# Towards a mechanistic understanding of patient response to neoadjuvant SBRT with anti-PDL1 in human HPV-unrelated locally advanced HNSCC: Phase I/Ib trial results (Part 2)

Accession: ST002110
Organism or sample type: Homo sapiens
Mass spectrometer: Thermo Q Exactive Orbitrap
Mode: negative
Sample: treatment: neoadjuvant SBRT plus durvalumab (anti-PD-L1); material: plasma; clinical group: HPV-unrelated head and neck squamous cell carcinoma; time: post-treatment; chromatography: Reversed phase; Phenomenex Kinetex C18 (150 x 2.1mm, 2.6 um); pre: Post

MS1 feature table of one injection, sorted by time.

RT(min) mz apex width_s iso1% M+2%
3.63 204.088 6.8e4 19 - -
3.63 174.017 6.8e4 19 - -
3.63 226.048 6.8e4 29 - -
3.63 210.065 6.8e4 9 - -
3.63 249.053 6.7e4 9 - -
3.63 199.049 6.7e4 42 - -
3.63 224.032 6.6e4 4 - -
3.63 208.050 6.6e4 5 - -
3.63 249.064 6.4e4 18 - -
3.63 136.998 6.4e4 5 - -
3.63 178.061 6.4e4 9 - -
3.63 181.015 6.3e4 8 - -
3.63 193.051 6.2e4 7 - -
3.63 188.033 6.1e4 11 - -
3.63 236.057 6.1e4 8 - -
3.63 253.084 6.1e4 19 - -
3.63 260.069 6.0e4 10 - -
3.63 247.073 5.9e4 42 - -
3.63 261.064 5.9e4 19 - -
3.63 212.021 5.9e4 4 - -
3.63 254.043 5.8e4 5 - -
3.63 137.009 5.7e4 47 - -
3.63 192.015 5.6e4 20 - -
3.63 213.041 5.6e4 25 - -
3.63 194.021 5.5e4 3 - -
3.63 255.063 5.5e4 9 - -
3.63 211.049 5.5e4 36 - -
3.63 109.027 5.5e4 19 - -
3.63 228.064 5.3e4 20 - -
3.63 231.042 5.3e4 10 - -
3.63 185.070 5.2e4 50 - -
3.63 180.018 5.2e4 10 - -
3.63 174.005 5.1e4 43 - -
3.63 215.057 5.1e4 6 - -
3.63 278.079 5.1e4 18 - -
3.63 150.041 4.8e4 4 - -
3.63 268.059 4.8e4 1 - -
3.63 135.055 4.7e4 57 - -
3.63 129.045 4.7e4 23 - -
3.63 174.053 4.5e4 10 - -
3.63 245.058 4.4e4 2 - -
3.63 178.036 4.3e4 9 - -
3.63 240.052 4.3e4 3 - -
3.63 151.014 4.3e4 2 - -
3.63 139.014 4.2e4 3 - -
3.63 289.096 4.2e4 2 - -
3.63 125.009 4.2e4 6 - -
3.63 291.111 4.2e4 8 - -
3.65 162.049 7.3e4 43 - -
3.65 273.064 3.1e4 2 - -
3.67 247.048 3.6e4 3 - -
3.68 106.027 5.4e4 2 - -
3.68 174.049 4.2e4 2 - -
3.68 254.116 3.3e4 2 - -
3.68 291.075 3.2e4 5 - -
3.68 119.048 1.6e5 43 - -
3.68 134.018 5.4e4 48 - -
3.68 122.022 4.8e4 39 - -
3.68 278.079 3.8e4 4 - -
3.68 162.053 3.8e4 6 - -
3.68 253.048 3.7e4 4 - -
3.68 212.021 3.2e4 2 - -
3.68 175.036 3.0e4 3 - -
3.69 279.111 5.4e4 32 - -
3.69 198.029 4.3e4 49 - -
3.69 164.057 3.9e4 7 - -
3.69 255.100 3.8e4 8 - -
3.69 203.068 3.6e4 7 - -
3.69 114.018 3.5e4 2 - -
3.69 170.071 3.5e4 6 - -
3.69 143.043 3.3e4 3 - -
3.69 268.059 3.1e4 4 - -
3.69 200.093 1.6e5 51 - -
3.69 135.066 1.3e5 47 - -
3.69 187.073 1.2e5 11 - -
3.69 227.104 1.1e5 11 - -
3.69 177.077 1.1e5 22 - -
3.69 264.100 8.8e4 11 - -
3.69 239.105 8.5e4 19 - -
3.69 240.100 6.6e4 39 - -
3.69 165.077 6.3e4 49 - -
3.69 278.116 6.2e4 11 - -
3.69 228.089 5.3e4 39 - -
3.69 520.393 5.0e4 4 - -
3.69 243.100 4.9e4 22 - -
3.69 277.095 4.7e4 8 - -
3.69 122.054 3.9e4 5 - -
3.69 251.080 3.6e4 4 - -
3.69 215.104 3.4e4 6 - -
3.70 147.049 3.9e4 2 - -
3.70 199.045 3.1e4 5 - -
3.70 154.027 2.0e5 5 - -
3.71 114.008 1.7e5 6 - -
3.71 172.014 4.2e4 3 - -
3.72 379.252 1.0e5 5 - -
3.72 567.535 6.8e4 1 - -
3.72 92.032 4.3e4 5 - -
3.72 613.559 4.1e4 3 - -
3.72 173.070 3.7e4 1 - -
3.72 166.040 3.4e4 2 - -
3.72 329.270 1.4e5 4 - -
3.75 820.563 2.5e4 2 - -
3.75 367.262 1.8e4 2 - -
3.76 794.549 2.3e4 2 - -
3.76 309.280 2.0e5 4 24 -
3.76 554.302 1.9e5 2 27 30
3.76 636.261 5.5e4 3 - -
3.77 134.046 1.5e5 2 - -
3.77 802.561 1.4e5 3 46 -
3.77 88.003 1.4e5 3 - -
3.77 154.946 1.4e5 6 - -
3.77 632.318 1.3e5 2 - -
3.77 828.576 1.1e5 3 50 -
3.77 854.592 1.1e5 3 55 -
3.77 478.294 8.8e4 2 29 -
3.77 104.952 7.7e4 1 - -
3.77 857.675 7.6e4 3 55 -
3.77 351.203 6.4e4 3 - -
3.77 92.927 5.8e4 2 - -
3.77 275.054 4.8e4 3 - -
3.77 504.308 4.8e4 3 - -
3.77 452.278 4.7e4 2 - -
3.77 94.924 4.3e4 2 - -
3.77 520.393 4.1e4 2 - -
3.77 130.956 3.7e4 2 - -
3.77 761.582 3.4e4 2 - -
3.77 390.313 3.2e4 4 - -
3.77 102.018 2.8e4 3 - -
3.77 387.114 2.3e4 2 - -
3.77 878.591 2.3e4 2 - -
3.77 803.627 2.1e4 2 - -
3.77 480.310 2.1e4 2 - -
3.77 722.513 1.8e4 2 - -
3.77 219.087 1.7e4 9 - -
3.78 208.934 2.1e5 1 - -
3.78 173.081 1.6e5 3 - -
3.78 132.867 1.1e5 2 - -
3.78 115.002 1.0e5 2 - -
3.78 818.592 9.1e4 2 56 -
3.78 810.529 8.9e4 2 45 17
3.78 142.974 8.8e4 1 - -
3.78 885.549 8.7e4 3 49 -
3.78 103.039 8.7e4 25 - -
3.78 286.912 7.7e4 1 - -
3.78 844.607 7.5e4 2 59 26
3.78 538.315 7.5e4 3 25 -
3.78 747.566 7.4e4 3 45 -
3.78 156.990 6.9e4 1 - -
3.78 232.924 6.9e4 2 - -
3.78 816.576 6.8e4 2 49 -
3.78 855.659 6.0e4 2 60 -
3.78 588.331 5.9e4 3 31 -
3.78 84.008 5.7e4 2 - -
3.78 135.970 5.4e4 2 - -
3.78 476.278 5.0e4 3 - -
3.78 215.104 4.5e4 3 - -
3.78 829.643 4.4e4 2 - -
3.78 861.550 4.2e4 2 55 -
3.78 775.597 4.2e4 2 - -
3.78 842.592 4.1e4 2 43 -
3.78 868.607 4.1e4 2 50 -
3.78 256.236 4.0e4 10 - -
3.78 156.942 3.9e4 6 - -
3.78 184.915 3.9e4 2 - -
3.78 130.943 3.7e4 2 - -
3.78 871.690 3.5e4 2 - -
3.78 788.545 3.3e4 2 - -
3.78 843.660 3.3e4 2 - -
3.78 869.675 2.9e4 2 - -
3.78 552.331 2.6e4 3 - -
3.78 831.656 2.1e4 2 - -
3.78 229.108 1.8e4 5 - -
3.78 231.087 1.7e4 8 - -
3.78 838.595 1.4e4 2 - -
3.78 160.910 1.7e5 2 19 -
3.78 482.254 1.5e5 2 48 -
3.78 158.911 1.5e5 2 - -
3.78 210.930 1.4e5 2 - -
3.78 288.778 1.4e5 2 - -
3.78 100.003 1.4e5 1 - -
3.78 192.911 1.2e5 1 - -
3.78 295.807 1.1e5 3 - -
3.78 160.934 1.0e5 3 - -
3.78 159.938 1.0e5 2 - -
3.78 165.018 9.9e4 3 - -
3.78 101.932 9.5e4 1 - -
3.78 99.924 9.1e4 8 - -
3.78 187.009 8.8e4 2 - -
3.78 175.062 8.6e4 3 - -
3.78 213.089 8.2e4 3 - -
3.78 212.926 6.7e4 2 - -
3.78 201.112 6.2e4 2 - -
3.78 162.930 6.0e4 1 - -
3.78 248.973 5.8e4 1 - -
3.78 142.981 5.4e4 3 - -
3.78 172.993 5.3e4 2 - -
3.78 221.121 5.3e4 8 - -
3.78 127.896 5.1e4 3 - -
3.78 234.920 5.0e4 4 - -
3.78 299.802 5.0e4 3 - -
